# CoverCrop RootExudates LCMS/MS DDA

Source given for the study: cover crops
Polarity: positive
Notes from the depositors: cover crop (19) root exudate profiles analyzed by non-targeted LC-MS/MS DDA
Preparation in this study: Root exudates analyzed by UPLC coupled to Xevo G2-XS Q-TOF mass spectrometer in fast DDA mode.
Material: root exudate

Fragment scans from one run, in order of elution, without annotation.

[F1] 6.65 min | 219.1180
strong (>30%): 94.065
medium (5-30%): 77.039 95.068 120.044 159.130 136.976 201.053 71.022 92.047
weak (<5%): 178.086 117.078 130.076 204.082 90.022 121.104 78.047 171.084 165.069 187.112 84.092 121.092 149.127 205.079

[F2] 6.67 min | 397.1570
strong (>30%): 324.293 196.176 250.130 213.206 357.167 151.079
medium (5-30%): 240.196 287.174 99.087 242.214 226.197 353.303 379.320 209.126 224.164 250.156 357.121 114.102 177.054 213.200 228.164 315.721 141.115 380.358 135.081 339.217 362.350 181.050

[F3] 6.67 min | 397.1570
strong (>30%): 167.999 114.095 333.247 194.083 224.197 171.121 337.221 109.101 298.173 379.203 223.128 311.110 348.103 215.072 330.130 166.127 101.121 138.129 229.167 390.308 267.222
medium (5-30%): 352.994 316.176 113.106 255.226 297.846 298.107 324.291

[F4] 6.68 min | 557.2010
strong (>30%): 367.141 281.100 299.113 385.150 453.176 471.186
medium (5-30%): 195.064 497.249 454.183 368.142 516.200 300.120 472.178 553.976 472.193 386.156 374.042
weak (<5%): 475.266 117.971 227.186 174.061 213.081 449.682 282.097

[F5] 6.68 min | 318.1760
strong (>30%): 135.080
medium (5-30%): 159.087 159.076 194.122 136.086 176.108 191.109 276.201 237.106 177.093 142.124 277.141 192.110 236.064 160.090 191.047 276.191 131.058 159.095 278.117 236.138
weak (<5%): 177.087 114.100 294.260 107.056 141.069 216.148 229.168

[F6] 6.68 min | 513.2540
strong (>30%): 284.142 266.125 504.842 283.104 339.292 181.065 194.087 363.114 215.090 225.071 490.805 127.078 468.195 281.129 381.100 149.031 114.093 245.132 346.698 241.045 260.942 473.081 155.132 388.230 489.725 114.088 119.088 152.082

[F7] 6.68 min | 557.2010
strong (>30%): 281.102 367.139 385.150 471.184 299.109 453.173
medium (5-30%): 299.122 282.105 213.076 300.118 368.156 195.070 195.059 453.192 497.242 497.262 454.204 367.114 509.716 472.202 384.084 515.724 472.180 454.180 193.027 277.172 316.185 412.715

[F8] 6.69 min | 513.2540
strong (>30%): 323.238 398.224 454.196 438.125 251.092 114.091 254.088 417.144 230.081 454.264 125.070 167.107 266.186 423.197 428.157 255.124 315.171 263.152 473.283 511.652 79.058 211.159 388.741 112.112 295.186 263.108 226.048 237.220

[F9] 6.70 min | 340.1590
strong (>30%): 184.081 281.045 281.220 281.065 295.239 133.071 140.035 214.128 221.151 282.054 143.016 258.871 197.131 230.097 113.061 122.071 143.960 110.098 125.030 233.131 210.105 264.206 334.895 208.110 276.108 169.130 304.195 210.071

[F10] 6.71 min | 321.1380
strong (>30%): 281.055 265.019
medium (5-30%): 263.157 265.028 250.083 249.003 119.092 222.114 261.141 239.093 240.081 259.170 264.182 248.983 149.026 91.059 109.103 195.074 160.097
weak (<5%): 282.067 289.070 145.062 185.062 262.092 124.992 109.065 172.085 195.003

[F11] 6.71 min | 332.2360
strong (>30%): 98.097 83.088 250.203 250.186
medium (5-30%): 123.105 108.082 83.092 315.201 204.171 206.158 259.104 110.100 168.118 140.120 205.172 263.052 271.183 168.109 150.025 273.193 141.126 161.135 191.832 129.074 211.160 189.134 244.125 175.042

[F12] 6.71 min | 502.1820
strong (>30%): 403.106 331.110 331.126
medium (5-30%): 403.092 145.115 196.175 332.101 288.164 305.112 374.243 404.097 316.808 484.353 114.097 192.099 306.095 325.277 413.249 305.256 187.008 207.066 497.251 162.100 213.089 229.062 429.187 474.241 332.134

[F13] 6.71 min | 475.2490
strong (>30%): 475.246
medium (5-30%): 100.113 349.177 290.747 114.096 96.047 81.073 114.091 399.993 155.130 227.175 209.133 419.248 196.167 335.090 210.150 358.242 283.246 305.262 209.160
weak (<5%): 228.167 219.176 243.083 149.022 213.092 293.119 407.164 411.168

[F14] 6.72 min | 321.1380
strong (>30%): 281.049
medium (5-30%): 265.022 281.064 263.174 195.153 235.092 195.049 162.144 234.158 304.264 169.061 303.084 109.061 178.027 239.096 114.096 204.099 105.074 249.068 153.038 157.065 252.236 270.969 277.174
weak (<5%): 163.112 195.066 214.159 222.107

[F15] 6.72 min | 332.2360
strong (>30%): 250.193 83.086 83.093 110.098 140.118 98.100 98.091
medium (5-30%): 233.177 233.093 250.209 108.081 123.098 121.030 216.101 247.174 251.128 110.103 168.114 315.214 151.021 314.247 204.176 232.129 237.066 291.138 153.075 197.128 229.170

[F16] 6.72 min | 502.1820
strong (>30%): 403.103 331.109 331.124
medium (5-30%): 291.994 403.124 332.128 404.111 485.265 408.838 395.760 443.216 336.178 449.285 276.246 114.098 220.189 105.037 296.751 185.082 210.151 328.254 340.200 352.795 394.258 329.090 162.096 405.326 458.181

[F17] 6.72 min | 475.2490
strong (>30%): 114.098 381.286 170.156 267.189 129.025 162.059 340.253 209.168 191.115 309.075 422.360 352.939
medium (5-30%): 226.192 114.091 361.290 457.345 235.072 253.232 276.736 324.229 337.106 277.198 185.035 81.077 147.099 246.193 429.824 187.121

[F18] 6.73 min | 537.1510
strong (>30%): 305.104
medium (5-30%): 265.108 266.113 306.105 265.121
weak (<5%): 497.194 450.222 120.092 207.117 430.166 379.292 315.750 266.158

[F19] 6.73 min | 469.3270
strong (>30%): 469.322 149.024 275.068 386.218 407.239 268.217 258.714 195.156 369.230 213.163 267.724 370.217 112.116 309.255 348.146 360.289
medium (5-30%): 379.312 311.928 198.192 198.152 213.111 251.225 411.170 143.108 195.118 303.124 341.201 265.186

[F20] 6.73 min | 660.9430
strong (>30%): 660.950
medium (5-30%): 620.719
weak (<5%): 549.362 273.096 430.219 638.873 643.291 241.197 481.264 199.082 305.152 461.209 422.363 637.750 553.170 602.310 560.579 643.211 265.120 507.879 170.104 201.086 337.138 426.151 533.062 277.108 627.390

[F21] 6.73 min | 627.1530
strong (>30%): 265.113 265.100 207.068 229.039 229.059 149.024 240.112 460.294 207.081 237.130 501.103 598.297
medium (5-30%): 609.126 574.762 591.167 401.140 230.047 433.997 327.150 479.140 506.342 291.132 415.277 588.109 277.069 223.888 341.666 508.713

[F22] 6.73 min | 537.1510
strong (>30%): 305.104
medium (5-30%): 265.106 265.119 464.857
weak (<5%): 306.095 317.218 323.231 451.324 462.187 407.911 306.106 114.092 196.171

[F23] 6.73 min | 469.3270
strong (>30%): 266.220 233.165 330.262 266.212 381.798 85.087 114.095 149.032 376.165 398.325 280.730 322.246 271.129 453.357 166.123 425.265 469.334
medium (5-30%): 185.174 227.143 256.720 294.142 329.787 369.163 387.195 95.085 171.106 196.136 268.216

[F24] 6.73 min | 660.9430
strong (>30%): 316.138 583.462 642.525 614.932 397.226 541.263 131.053 174.087 553.287 463.165 464.689 406.803 578.423 192.187 537.669 562.117 491.943 207.068 270.081 449.751 522.091 112.110 183.084 460.193 652.998
medium (5-30%): 492.565 579.189 349.047

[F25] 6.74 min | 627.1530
strong (>30%): 265.106 229.043 229.054 413.127 259.181 601.461
medium (5-30%): 416.155 549.385 230.050 579.709 266.110 135.085 354.248 594.321 207.065 403.100 284.108 395.201 459.199 464.221 98.102 351.166 452.358 453.220 305.729 585.877 341.131 396.216

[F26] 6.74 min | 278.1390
strong (>30%): 201.048
medium (5-30%): 150.092
weak (<5%): 260.171 232.171 173.051

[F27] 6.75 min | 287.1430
strong (>30%): 205.094 167.062 270.220 167.068 205.105 270.230 67.058
medium (5-30%): 203.137 91.054 119.088 252.174 246.119 142.084 191.010 213.141 105.069 109.103 161.097 163.033 177.151 257.077 159.149 183.116 246.149 251.117 269.216 155.059 170.066

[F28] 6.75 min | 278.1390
strong (>30%): 201.047
medium (5-30%): 150.093 105.038
weak (<5%): 263.171 159.047

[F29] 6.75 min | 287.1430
strong (>30%): 205.095
medium (5-30%): 270.224 167.071 206.094 125.066 203.161 86.021 146.026 185.226 103.002 149.063
weak (<5%): 123.021 135.076 188.040 242.111 195.121 205.123 147.053 165.021 213.148 91.055 225.136 233.054 117.071 185.093 218.156 169.078 177.139

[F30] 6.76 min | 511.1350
strong (>30%): 265.108
medium (5-30%): 207.068 149.023 266.119 266.108
weak (<5%): 287.088 247.059

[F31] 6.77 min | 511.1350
strong (>30%): 265.108
medium (5-30%): 149.024 207.066 266.111 287.090
weak (<5%): 189.058 247.058

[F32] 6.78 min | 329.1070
strong (>30%): 289.190
medium (5-30%): 144.099 269.129 294.220 236.187 249.180 183.074 312.163 288.174 211.134 247.125 220.117 159.083 259.173 95.089 176.072 215.069 112.057 171.108 248.172 83.088 312.268 149.085 113.118 207.194 244.134 155.128 212.093

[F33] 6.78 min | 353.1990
strong (>30%): 253.138
medium (5-30%): 271.147 254.139 307.197 266.143 325.152 231.147 121.104 151.071 175.119 182.159 221.146 126.097 152.069 236.181 313.104 149.137 185.117 227.176 235.138 326.230 95.088 107.060 194.083 196.103 318.981 103.077
weak (<5%): 115.037

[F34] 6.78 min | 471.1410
strong (>30%): 149.024 207.066 265.109
weak (<5%): 150.025

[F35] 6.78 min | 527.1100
strong (>30%): 265.109 149.024
medium (5-30%): 429.216 464.256 191.115 492.268 328.189 460.147 266.104 479.292 491.211 388.269 481.221 510.216 105.075 167.133 374.260 481.154 482.170 500.149 356.212 456.797 97.061 405.156 409.232 187.148 380.803 453.339

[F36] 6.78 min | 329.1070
strong (>30%): 289.200 173.085 138.985 220.113 289.187 191.033 248.130 288.166 157.102 142.157
medium (5-30%): 302.191 312.169 311.160 285.145 289.127 123.083 175.078 55.058 93.072 149.136 187.082 270.217 315.057 83.050 207.120 259.169 312.273 171.025

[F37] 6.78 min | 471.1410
strong (>30%): 149.024 207.065 265.107
medium (5-30%): 266.115
weak (<5%): 189.057 208.070

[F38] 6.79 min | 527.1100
strong (>30%): 265.110 340.267
medium (5-30%): 207.060 428.216 422.255 519.729 266.106 266.118 387.134 306.165 487.145 244.124 329.172 495.168 441.094 139.119 412.213 258.115 308.228 429.168 500.146 368.105 517.234 448.130 187.149 241.201 341.251 366.248

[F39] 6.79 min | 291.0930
strong (>30%): 105.034
medium (5-30%): 185.096 173.063 173.053 195.083 77.044 208.979
weak (<5%): 224.149 106.037 203.106 77.040 171.089 106.043 145.062 109.065 152.067 274.215

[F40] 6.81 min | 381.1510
strong (>30%): 161.100 169.106 171.112 221.076 221.118 149.058 279.090 284.099 163.117 243.105 299.229
medium (5-30%): 112.113 236.083 184.073 337.232 272.095 277.108 108.100 225.243 321.179 134.976 300.130 118.003 228.138 269.067 225.079 241.118 281.161

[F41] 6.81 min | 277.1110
strong (>30%): 248.148 201.055 201.043 260.244 249.148
medium (5-30%): 79.055 156.106 115.055 151.117 93.074 108.081 137.066 115.024 136.073 183.056 205.136 160.011 161.099 133.020 133.913 166.075 249.162 202.047 206.099 223.173 244.108 137.059 246.024

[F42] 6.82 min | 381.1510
strong (>30%): 195.032 299.111 149.026 322.225 310.197 149.092 296.258 363.167 166.127 216.111 340.138 255.137 165.037 197.150 122.060 249.113 379.310 285.198 306.206 318.205 224.201 254.947 284.077 305.103 363.087 112.107 135.083 229.081

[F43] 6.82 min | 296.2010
strong (>30%): 195.138 195.153 109.105 195.114 291.907
medium (5-30%): 180.124 151.148 279.082 139.076 132.005 197.061 135.078 215.154 149.029 205.100 111.080 191.145 125.092 121.981 201.161 79.050 215.077 91.053 175.156 221.149 71.089 184.174 187.129

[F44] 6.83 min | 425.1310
strong (>30%): 257.081 251.209 397.132 112.120 276.739 425.136 112.112 261.093 114.093 211.009 341.258 184.170 326.107 207.062 99.076 107.102 182.163 188.142 114.128 279.121 248.207 361.221 250.105 379.305 395.151 104.104 119.086 279.195

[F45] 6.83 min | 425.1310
strong (>30%): 166.012 209.098 99.045 112.117 121.104 195.082 215.101 289.994 326.178 98.104 343.106 385.218 318.756 360.807 369.194 122.071 362.227 69.070 146.106 283.715 135.118 167.040 196.161 236.054 283.171 382.339 407.269
medium (5-30%): 148.120

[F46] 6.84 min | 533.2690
strong (>30%): 533.266 524.300 268.223 428.223 296.759 265.101 497.264 504.282 208.070 290.753 470.333 490.954 207.064
medium (5-30%): 524.782 100.090 164.120 502.191 388.196 279.158 355.264 501.169 392.324 424.167 334.271 374.126 321.103 416.282 430.189

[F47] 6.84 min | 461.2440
strong (>30%): 207.094 389.250 388.180 443.282 309.164 256.195 249.139 235.102 264.133 247.096 404.111 358.265
medium (5-30%): 133.061 365.293 443.324 135.081 399.221 220.079 163.149 265.221 275.119 393.275 341.983 318.208 381.079 420.983 276.131 342.987

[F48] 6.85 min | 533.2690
strong (>30%): 333.282 266.111 524.796 196.172 524.281
medium (5-30%): 505.269 208.065 452.218 515.144 269.221 292.101 367.006 435.344 516.270 489.167 336.109 405.702 384.218 398.261 319.150 454.217 511.799 207.070 183.189 294.158 310.227 392.796 228.158

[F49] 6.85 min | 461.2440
strong (>30%): 114.091 320.120 231.079 232.177 130.123 172.134 276.162 219.107 320.207 255.206 271.096 183.140 380.137 135.084 265.102 347.178 403.100 149.018 317.170 339.112 379.309 452.538 408.156 370.257 339.263 364.151 324.273 418.119

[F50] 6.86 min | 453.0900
strong (>30%): 207.066 229.047 265.108
medium (5-30%): 149.021 149.029 171.006 208.066 266.111 171.013 230.056
weak (<5%): 287.089 230.046

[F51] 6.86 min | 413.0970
strong (>30%): 297.039 149.024 189.055
medium (5-30%): 355.082 207.067 298.045
weak (<5%): 356.086 190.058
